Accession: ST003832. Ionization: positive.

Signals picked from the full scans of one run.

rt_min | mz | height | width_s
9.28 | 130.042 | 5.2e5 | 18
9.31 | 87.055 | 6.2e6 | 10
9.33 | 133.061 | 9.0e7 | 7
9.33 | 116.034 | 3.4e6 | 12
9.33 | 134.058 | 1.9e6 | 12
9.33 | 493.110 | 1.6e6 | 13
9.36 | 233.077 | 8.6e6 | 15
9.36 | 74.023 | 7.5e5 | 13
9.38 | 104.071 | 2.5e6 | 9
9.38 | 368.082 | 9.6e5 | 15
9.38 | 255.016 | 9.1e5 | 19
9.41 | 423.110 | 5.4e6 | 13
9.41 | 378.083 | 4.9e6 | 20
9.41 | 87.055 | 4.2e6 | 9
9.41 | 132.066 | 3.4e6 | 6
9.41 | 203.066 | 2.7e6 | 15
9.41 | 118.086 | 2.0e6 | 13
9.41 | 129.018 | 1.8e6 | 16
9.41 | 120.066 | 1.8e6 | 17
9.41 | 191.066 | 1.6e6 | 15
9.41 | 192.050 | 1.6e6 | 16
9.41 | 95.013 | 1.2e6 | 16
9.41 | 251.069 | 8.4e5 | 15
9.41 | 166.071 | 7.5e5 | 18
9.41 | 394.078 | 7.0e5 | 19
9.41 | 293.097 | 6.2e5 | 19
9.41 | 373.037 | 5.7e5 | 17
9.41 | 210.061 | 5.6e5 | 19
9.41 | 420.106 | 5.5e5 | 15
9.43 | 177.039 | 1.7e7 | 16
9.43 | 199.021 | 3.3e6 | 13
9.43 | 141.018 | 3.2e6 | 12
9.43 | 194.066 | 2.2e6 | 17
9.43 | 174.040 | 9.1e5 | 16
9.43 | 237.006 | 7.6e5 | 19
9.43 | 76.039 | 6.3e5 | 6
9.45 | 361.057 | 1.1e7 | 19
9.45 | 360.060 | 2.7e6 | 19
9.45 | 377.087 | 1.2e6 | 23
9.45 | 276.998 | 9.7e5 | 15
9.45 | 380.099 | 5.9e5 | 12
9.45 | 435.020 | 5.6e5 | 16
9.48 | 383.038 | 9.1e6 | 15
9.48 | 743.089 | 8.2e5 | 15
9.50 | 76.039 | 5.3e6 | 6
9.50 | 224.076 | 2.7e6 | 10
9.50 | 382.042 | 2.4e6 | 15
9.50 | 399.012 | 1.1e6 | 13
9.50 | 190.071 | 8.3e5 | 9
9.50 | 79.043 | 8.3e5 | 7
9.50 | 375.040 | 5.6e5 | 26
9.53 | 308.090 | 7.5e7 | 10
9.53 | 106.050 | 2.3e7 | 7
9.53 | 110.057 | 5.6e6 | 7
9.53 | 162.076 | 3.2e6 | 10
9.53 | 216.063 | 2.2e6 | 12
9.53 | 88.039 | 1.6e6 | 9
9.53 | 311.095 | 1.0e6 | 9
9.53 | 180.087 | 1.0e6 | 10
9.53 | 179.048 | 9.4e5 | 10
9.53 | 171.149 | 8.4e5 | 1068
9.53 | 436.089 | 7.7e5 | 7
9.53 | 83.060 | 5.9e5 | 65
9.55 | 76.039 | 2.9e6 | 6
9.55 | 466.099 | 8.0e5 | 7
9.58 | 508.110 | 1.8e6 | 7
9.58 | 148.054 | 1.7e6 | 7
9.60 | 102.055 | 1.0e7 | 13
9.60 | 399.144 | 6.0e6 | 15
9.60 | 330.072 | 2.9e6 | 6
9.60 | 148.108 | 8.9e5 | 16
9.60 | 507.114 | 5.4e5 | 7
9.62 | 130.050 | 1.3e8 | 18
9.62 | 84.044 | 1.3e7 | 9
9.62 | 131.053 | 7.2e6 | 7
9.62 | 252.107 | 8.0e5 | 12
9.62 | 368.090 | 6.0e5 | 10
9.65 | 148.061 | 2.5e8 | 18
9.65 | 154.074 | 4.5e6 | 16
9.65 | 149.058 | 2.0e6 | 16
9.65 | 491.157 | 1.3e6 | 9
9.65 | 513.139 | 6.6e5 | 10
9.67 | 184.007 | 1.4e6 | 10
9.67 | 136.064 | 1.1e6 | 15
9.67 | 184.142 | 6.1e5 | 13
9.70 | 131.034 | 1.2e6 | 18
9.70 | 148.068 | 5.4e5 | 19
9.72 | 184.073 | 5.5e8 | 18
9.72 | 206.055 | 3.7e6 | 25
9.72 | 125.000 | 2.3e6 | 9
9.72 | 104.107 | 7.5e5 | 22
9.72 | 86.096 | 7.0e5 | 10
9.72 | 130.045 | 6.8e5 | 23
9.75 | 367.139 | 5.0e7 | 16
9.75 | 185.071 | 1.9e6 | 16
9.75 | 389.121 | 1.8e6 | 18
9.75 | 148.056 | 1.4e6 | 7
9.75 | 98.984 | 1.0e6 | 15
9.77 | 184.067 | 2.8e6 | 18
9.77 | 550.206 | 7.3e5 | 10
9.77 | 184.089 | 5.1e5 | 18
9.80 | 161.129 | 7.1e5 | 21
9.80 | 242.126 | 5.6e5 | 16
9.82 | 262.050 | 5.3e6 | 44
9.82 | 184.060 | 6.0e5 | 22
9.82 | 222.029 | 5.4e5 | 25
9.84 | 427.106 | 7.4e5 | 16
9.89 | 148.073 | 5.7e6 | 33
9.89 | 263.087 | 1.2e6 | 15
9.89 | 395.160 | 6.8e5 | 25
9.92 | 134.045 | 5.8e6 | 12
9.92 | 139.055 | 9.1e5 | 9
9.92 | 88.039 | 5.9e5 | 12
9.99 | 84.044 | 1.8e6 | 13
10.02 | 118.086 | 1.8e6 | 19
10.02 | 131.053 | 9.4e5 | 7
10.04 | 173.021 | 7.7e5 | 12
10.12 | 166.071 | 1.7e7 | 18
10.14 | 84.044 | 9.6e5 | 10
10.17 | 428.036 | 2.6e6 | 18
10.19 | 250.092 | 1.3e6 | 13
10.24 | 245.113 | 7.9e5 | 16
10.29 | 609.086 | 2.0e6 | 13
10.29 | 608.089 | 1.7e6 | 15
10.29 | 204.087 | 1.1e6 | 15
10.29 | 205.083 | 6.7e5 | 15
10.31 | 191.066 | 6.9e5 | 21
10.36 | 293.097 | 7.0e6 | 13
10.39 | 230.066 | 5.8e5 | 18
10.41 | 84.044 | 1.0e6 | 12
10.41 | 265.103 | 5.9e5 | 79
10.41 | 277.116 | 5.1e5 | 17
10.44 | 249.045 | 4.2e6 | 14
10.44 | 241.031 | 5.2e5 | 14
10.46 | 231.097 | 8.7e5 | 15
10.69 | 263.123 | 1.1e7 | 12
10.69 | 118.086 | 2.0e6 | 57
10.72 | 156.077 | 8.7e5 | 32
10.74 | 223.075 | 9.2e5 | 12
10.77 | 203.053 | 9.1e5 | 12
10.77 | 131.047 | 5.6e5 | 9
11.07 | 136.062 | 2.2e6 | 6
11.07 | 529.970 | 1.4e6 | 16
11.07 | 570.998 | 1.2e6 | 19
11.07 | 213.098 | 6.5e5 | 53
11.09 | 508.003 | 1.3e7 | 18
11.12 | 737.993 | 1.2e6 | 16
11.14 | 210.061 | 5.6e5 | 13
11.17 | 212.095 | 8.9e6 | 54
11.17 | 136.062 | 3.1e6 | 15
11.19 | 585.086 | 7.9e5 | 15
11.19 | 584.088 | 5.5e5 | 15
11.22 | 226.056 | 7.4e6 | 21
11.22 | 291.129 | 8.7e5 | 13
11.22 | 406.006 | 8.6e5 | 16
11.22 | 405.009 | 5.5e5 | 16
11.24 | 334.076 | 5.2e5 | 15
11.27 | 442.063 | 1.2e6 | 39
11.42 | 134.045 | 3.9e6 | 13
11.42 | 178.048 | 3.4e6 | 12
11.42 | 177.051 | 2.0e6 | 12
11.42 | 200.030 | 1.2e6 | 13
11.42 | 427.095 | 1.1e6 | 13
11.42 | 199.033 | 8.2e5 | 12
11.44 | 242.642 | 5.5e5 | 18
11.52 | 710.076 | 7.7e5 | 33
11.54 | 305.097 | 6.5e6 | 15
11.54 | 277.103 | 2.5e6 | 14
11.54 | 709.790 | 5.9e5 | 32
11.57 | 327.079 | 3.2e6 | 15
11.57 | 710.219 | 5.9e5 | 33
11.57 | 343.053 | 5.8e5 | 15
11.62 | 180.087 | 5.8e5 | 71
11.64 | 231.011 | 3.2e6 | 45
11.64 | 136.062 | 1.1e6 | 6
11.64 | 447.018 | 6.1e5 | 32
11.67 | 246.985 | 6.3e5 | 45
11.72 | 709.933 | 6.8e5 | 36
11.74 | 181.008 | 5.1e5 | 27
11.77 | 340.080 | 3.2e6 | 12
11.77 | 293.102 | 1.2e6 | 17
11.97 | 613.158 | 1.2e7 | 14
11.97 | 619.166 | 1.8e6 | 15
11.97 | 635.141 | 1.2e6 | 15
12.02 | 188.176 | 8.5e5 | 32
12.20 | 502.999 | 1.6e6 | 17
12.20 | 485.973 | 1.5e6 | 17
12.20 | 502.002 | 9.2e5 | 18
12.20 | 484.975 | 8.4e5 | 17
12.23 | 341.069 | 6.7e5 | 12
12.23 | 338.065 | 6.7e5 | 12
12.51 | 483.992 | 5.6e5 | 20
12.54 | 485.986 | 5.7e5 | 19
12.54 | 484.989 | 5.1e5 | 20
12.97 | 306.075 | 2.0e6 | 17
13.21 | 523.998 | 7.2e5 | 20
13.23 | 526.989 | 8.1e5 | 23
13.60 | 137.104 | 2.1e6 | 19
13.60 | 130.086 | 1.0e6 | 19
13.62 | 155.127 | 5.1e6 | 19
